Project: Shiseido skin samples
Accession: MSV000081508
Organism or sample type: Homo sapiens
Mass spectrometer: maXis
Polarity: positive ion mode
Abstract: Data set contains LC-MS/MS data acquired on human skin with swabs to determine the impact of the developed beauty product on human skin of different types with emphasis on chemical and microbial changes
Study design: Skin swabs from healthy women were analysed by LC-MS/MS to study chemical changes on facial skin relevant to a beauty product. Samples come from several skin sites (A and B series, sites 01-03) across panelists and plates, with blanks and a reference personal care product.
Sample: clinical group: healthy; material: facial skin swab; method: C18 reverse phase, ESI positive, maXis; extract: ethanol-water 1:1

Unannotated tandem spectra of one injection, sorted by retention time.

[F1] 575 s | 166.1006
| Product m/z | int |
| :-: | :-: |
| 166.0971 | 1.00 |
| 150.0974 | 0.19 |
| 83.0628 | 0.15 |
| 125.0726 | 0.13 |

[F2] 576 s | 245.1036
| Product m/z | int |
| :-: | :-: |
| 245.1001 | 1.00 |
| 107.9658 | 0.34 |
| 216.1096 | 0.30 |
| 160.1097 | 0.27 |
| 158.9691 | 0.21 |

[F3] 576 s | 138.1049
| Product m/z | int |
| :-: | :-: |
| 138.1039 | 1.00 |
| 80.9517 | 0.10 |

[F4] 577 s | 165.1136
| Product m/z | int |
| :-: | :-: |
| 165.1113 | 1.00 |
| 124.0947 | 0.41 |
| 110.0734 | 0.21 |

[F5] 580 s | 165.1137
| Product m/z | int |
| :-: | :-: |
| 147.9263 | 1.00 |
| 136.0763 | 0.85 |
| 124.0865 | 0.40 |

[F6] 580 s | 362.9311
| Product m/z | int |
| :-: | :-: |
| 226.9517 | 1.00 |
| 90.9783 | 0.33 |
| 158.9806 | 0.31 |
| 294.9453 | 0.27 |
| 158.9672 | 0.25 |
| 282.8770 | 0.14 |
| 250.0961 | 0.04 |

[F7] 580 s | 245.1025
| Product m/z | int |
| :-: | :-: |
| 245.1008 | 1.00 |
| 90.9803 | 0.24 |
| 204.9916 | 0.08 |
| 243.0837 | 0.08 |
| 226.8860 | 0.07 |

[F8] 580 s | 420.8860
| Product m/z | int |
| :-: | :-: |
| 240.9230 | 1.00 |
| 308.9117 | 0.97 |
| 216.9226 | 0.52 |
| 222.9076 | 0.38 |
| 335.1869 | 0.27 |
| 376.9339 | 0.21 |
| 286.9834 | 0.20 |
| 226.9462 | 0.19 |
| 286.9556 | 0.18 |
| 319.0355 | 0.16 |

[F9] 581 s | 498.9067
| Product m/z | int |
| :-: | :-: |
| 226.9518 | 1.00 |
| 362.9304 | 0.37 |
| 261.1290 | 0.21 |
| 413.1602 | 0.20 |
| 158.9669 | 0.19 |
| 317.1747 | 0.19 |
| 222.9052 | 0.18 |
| 361.1634 | 0.18 |
| 342.8406 | 0.18 |
| 431.2193 | 0.17 |

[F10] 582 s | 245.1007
| Product m/z | int |
| :-: | :-: |
| 245.1026 | 1.00 |
| 150.0973 | 0.14 |
| 176.0291 | 0.11 |
| 226.9514 | 0.11 |
| 190.1343 | 0.09 |
| 158.9643 | 0.09 |

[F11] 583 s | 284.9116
| Product m/z | int |
| :-: | :-: |
| 216.9268 | 1.00 |
| 218.9365 | 0.64 |
| 268.1411 | 0.36 |
| 80.9469 | 0.31 |
| 148.9834 | 0.30 |
| 217.0915 | 0.22 |
| 279.9084 | 0.15 |
| 240.9115 | 0.10 |
| 140.8147 | 0.09 |

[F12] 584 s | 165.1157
| Product m/z | int |
| :-: | :-: |
| 165.1126 | 1.00 |
| 164.1163 | 0.85 |
| 165.1441 | 0.60 |
| 165.0483 | 0.56 |
| 165.0835 | 0.38 |

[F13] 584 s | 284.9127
| Product m/z | int |
| :-: | :-: |
| 216.9213 | 1.00 |
| 80.9476 | 0.62 |
| 217.0869 | 0.48 |
| 90.9794 | 0.31 |
| 216.0984 | 0.31 |
| 170.0515 | 0.21 |
| 182.1675 | 0.17 |
| 267.1394 | 0.13 |
| 169.9878 | 0.08 |
| 187.8441 | 0.04 |

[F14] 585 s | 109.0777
| Product m/z | int |
| :-: | :-: |
| 109.0770 | 1.00 |
| 84.2793 | 0.02 |

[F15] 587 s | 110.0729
| Product m/z | int |
| :-: | :-: |
| 110.0712 | 1.00 |
| 107.1277 | 0.06 |

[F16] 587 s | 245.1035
| Product m/z | int |
| :-: | :-: |
| 245.1016 | 1.00 |
| 176.0690 | 0.19 |
| 169.0716 | 0.09 |

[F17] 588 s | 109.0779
| Product m/z | int |
| :-: | :-: |
| 109.0770 | 1.00 |
| 100.5120 | 0.25 |

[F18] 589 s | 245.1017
| Product m/z | int |
| :-: | :-: |
| 245.1014 | 1.00 |
| 90.9756 | 0.31 |
| 204.1114 | 0.31 |
| 202.1351 | 0.22 |
| 207.9679 | 0.20 |
| 211.1669 | 0.10 |

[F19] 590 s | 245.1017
| Product m/z | int |
| :-: | :-: |
| 245.1005 | 1.00 |
| 124.0909 | 0.13 |
| 175.0116 | 0.13 |
| 90.9799 | 0.12 |
| 204.1358 | 0.12 |
| 205.1111 | 0.12 |
| 199.9865 | 0.10 |
| 99.0976 | 0.03 |
| 161.0477 | 0.02 |

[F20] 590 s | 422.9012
| Product m/z | int |
| :-: | :-: |
| 240.9193 | 1.00 |
| 242.8573 | 0.48 |
| 218.9328 | 0.44 |
| 158.9625 | 0.37 |
| 285.1478 | 0.32 |
| 338.8785 | 0.32 |
| 222.9019 | 0.28 |
| 356.0780 | 0.28 |
| 217.0125 | 0.26 |
| 309.8962 | 0.26 |

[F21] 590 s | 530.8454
| Product m/z | int |
| :-: | :-: |
| 226.9513 | 1.00 |
| 436.8620 | 0.51 |
| 529.2996 | 0.48 |
| 491.2419 | 0.38 |
| 251.0557 | 0.36 |
| 257.1348 | 0.33 |
| 282.8721 | 0.30 |
| 513.0780 | 0.28 |
| 321.8543 | 0.27 |
| 397.9893 | 0.25 |

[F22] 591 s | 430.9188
| Product m/z | int |
| :-: | :-: |
| 226.9514 | 1.00 |
| 158.9669 | 0.37 |
| 159.9701 | 0.22 |
| 362.9289 | 0.22 |
| 294.9452 | 0.14 |
| 305.1500 | 0.12 |
| 301.0478 | 0.12 |
| 282.8815 | 0.11 |
| 368.8621 | 0.11 |
| 386.9862 | 0.11 |

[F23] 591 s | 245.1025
| Product m/z | int |
| :-: | :-: |
| 245.0997 | 1.00 |
| 226.9597 | 0.19 |
| 90.9739 | 0.17 |
| 120.9880 | 0.13 |
| 158.9621 | 0.11 |
| 177.0131 | 0.11 |
| 199.0951 | 0.09 |

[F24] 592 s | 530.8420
| Product m/z | int |
| :-: | :-: |
| 226.9510 | 1.00 |
| 226.9910 | 0.22 |
| 437.9839 | 0.19 |
| 297.2830 | 0.19 |
| 305.1139 | 0.18 |
| 378.9309 | 0.15 |
| 456.8068 | 0.14 |
| 393.1422 | 0.13 |
| 342.8403 | 0.11 |
| 323.8837 | 0.11 |

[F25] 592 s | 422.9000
| Product m/z | int |
| :-: | :-: |
| 222.9062 | 1.00 |
| 308.9082 | 0.85 |
| 240.9184 | 0.44 |
| 377.9659 | 0.42 |
| 242.9210 | 0.34 |
| 360.8761 | 0.31 |
| 223.9076 | 0.31 |
| 358.8397 | 0.30 |
| 158.9939 | 0.29 |
| 262.8959 | 0.27 |

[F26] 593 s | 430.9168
| Product m/z | int |
| :-: | :-: |
| 226.9492 | 1.00 |
| 158.9633 | 0.45 |
| 294.9393 | 0.41 |
| 429.2438 | 0.28 |
| 429.2851 | 0.20 |
| 90.9774 | 0.17 |
| 322.8652 | 0.16 |
| 209.0389 | 0.15 |
| 340.8874 | 0.14 |
| 362.8955 | 0.14 |

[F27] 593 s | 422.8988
| Product m/z | int |
| :-: | :-: |
| 222.9045 | 1.00 |
| 308.9099 | 0.76 |
| 376.8921 | 0.55 |
| 240.9213 | 0.51 |
| 310.9017 | 0.43 |
| 280.9144 | 0.32 |
| 284.8422 | 0.32 |
| 227.9381 | 0.30 |
| 282.8697 | 0.28 |
| 421.2117 | 0.28 |

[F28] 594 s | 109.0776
| Product m/z | int |
| :-: | :-: |
| 109.0752 | 1.00 |
| 109.0559 | 0.58 |

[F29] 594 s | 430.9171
| Product m/z | int |
| :-: | :-: |
| 226.9531 | 1.00 |
| 158.9629 | 0.44 |
| 294.9425 | 0.20 |
| 338.8395 | 0.10 |
| 386.8976 | 0.10 |
| 190.9112 | 0.09 |
| 322.8590 | 0.09 |
| 226.9947 | 0.08 |
| 400.8601 | 0.08 |
| 282.8693 | 0.08 |

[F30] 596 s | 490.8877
| Product m/z | int |
| :-: | :-: |
| 308.9038 | 1.00 |
| 320.8600 | 0.51 |
| 382.8312 | 0.51 |
| 240.9163 | 0.50 |
| 300.8905 | 0.46 |
| 489.3059 | 0.41 |
| 400.8447 | 0.38 |
| 222.9149 | 0.37 |
| 263.9024 | 0.34 |
| 446.8488 | 0.29 |

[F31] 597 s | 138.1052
| Product m/z | int |
| :-: | :-: |
| 138.1040 | 1.00 |
| 111.0658 | 0.10 |
| 97.0781 | 0.07 |

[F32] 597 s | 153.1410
| Product m/z | int |
| :-: | :-: |
| 153.1390 | 1.00 |
| 121.0218 | 0.11 |
| 136.0879 | 0.08 |
| 111.0927 | 0.08 |

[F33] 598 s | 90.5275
| Product m/z | int |
| :-: | :-: |
| 88.0243 | 1.00 |
| 79.0180 | 0.34 |
| 80.0185 | 0.06 |

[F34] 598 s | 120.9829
| Product m/z | int |
| :-: | :-: |
| 84.9607 | 1.00 |
| 102.9710 | 0.53 |
| 120.9812 | 0.43 |

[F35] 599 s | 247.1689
| Product m/z | int |
| :-: | :-: |
| 124.0881 | 1.00 |
| 190.9139 | 0.35 |
| 224.9569 | 0.29 |
| 188.9450 | 0.28 |
| 215.9277 | 0.27 |
| 243.9433 | 0.25 |
| 222.9517 | 0.24 |
| 230.8742 | 0.24 |
| 203.9349 | 0.22 |
| 204.9905 | 0.22 |

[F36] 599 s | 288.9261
| Product m/z | int |
| :-: | :-: |
| 261.9311 | 1.00 |
| 266.9114 | 0.73 |
| 288.9245 | 0.54 |
| 232.9312 | 0.46 |
| 214.9113 | 0.43 |
| 250.9349 | 0.39 |
| 284.9189 | 0.38 |
| 268.9551 | 0.36 |
| 248.9090 | 0.30 |
| 252.9241 | 0.27 |

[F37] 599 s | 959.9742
| Product m/z | int |
| :-: | :-: |
| 959.9668 | 1.00 |
| 837.6834 | 0.17 |
| 930.5995 | 0.12 |
| 891.2316 | 0.11 |
| 858.5782 | 0.10 |
| 780.9642 | 0.10 |
| 265.0879 | 0.09 |
| 870.7277 | 0.09 |
| 815.5887 | 0.08 |
| 822.9327 | 0.08 |

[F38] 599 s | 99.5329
| Product m/z | int |
| :-: | :-: |
| 88.0241 | 1.00 |
| 97.0287 | 0.82 |
| 79.0177 | 0.31 |
| 82.0218 | 0.12 |
| 97.0093 | 0.11 |
| 98.0098 | 0.07 |
| 89.0281 | 0.05 |
| 87.0032 | 0.04 |
| 84.9595 | 0.04 |

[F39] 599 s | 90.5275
| Product m/z | int |
| :-: | :-: |
| 88.0233 | 1.00 |
| 79.0187 | 0.67 |
| 89.0213 | 0.06 |
| 79.0412 | 0.05 |

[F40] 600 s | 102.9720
| Product m/z | int |
| :-: | :-: |
| 84.9600 | 1.00 |
| 102.9712 | 0.30 |
| 97.0290 | 0.17 |
| 88.0239 | 0.14 |
| 79.0191 | 0.07 |

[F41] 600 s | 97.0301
| Product m/z | int |
| :-: | :-: |
| 78.9977 | 1.00 |
| 88.0216 | 0.20 |

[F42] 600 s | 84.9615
| Product m/z | int |
| :-: | :-: |
| 84.9603 | 1.00 |
| 85.0036 | 0.13 |
